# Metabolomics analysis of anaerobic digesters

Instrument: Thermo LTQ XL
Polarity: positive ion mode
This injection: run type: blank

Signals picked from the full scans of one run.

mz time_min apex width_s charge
270.094 10.94 1.5e4 7 -
142.938 10.94 1.3e4 16 -
286.137 10.94 1.3e4 17 -
601.190 10.94 1.2e4 8 -
237.969 10.94 1.1e4 4 -
444.020 10.94 1.1e4 14 -
327.070 10.94 9.6e3 18 -
268.081 10.94 7.7e3 26 -
302.305 10.94 7.5e3 8 -
140.001 10.96 1.0e5 9 -
286.105 10.96 4.1e4 19 -
449.216 10.96 3.7e4 57 -
174.886 10.96 3.6e4 12 -
153.957 10.96 9.7e3 7 -
330.337 10.96 9.0e3 14 -
290.106 10.96 8.7e3 15 -
155.154 10.96 7.6e3 11 -
158.984 10.96 6.4e3 15 -
165.109 10.97 2.5e5 15 -
325.073 10.97 9.4e4 10 -
370.295 10.97 1.2e4 30 -
326.067 10.99 6.6e4 15 -
150.094 10.99 1.5e4 38 -
196.868 10.99 1.2e4 17 -
455.347 10.99 8.9e3 27 -
241.049 10.99 7.9e3 9 -
177.142 10.99 7.3e3 7 -
346.163 11.00 3.2e4 13 -
274.274 11.00 1.1e4 47 -
459.636 11.00 1.0e4 18 -
306.264 11.00 9.3e3 46 -
193.144 11.00 8.1e3 14 -
411.321 11.00 7.1e3 19 -
246.206 11.03 3.3e4 34 -
286.099 11.03 2.5e4 40 -
141.113 11.03 7.9e3 6 -
77.071 11.05 1.1e4 21 -
330.078 11.05 9.4e3 11 -
212.842 11.05 8.6e3 15 -
362.026 11.06 7.5e3 10 -
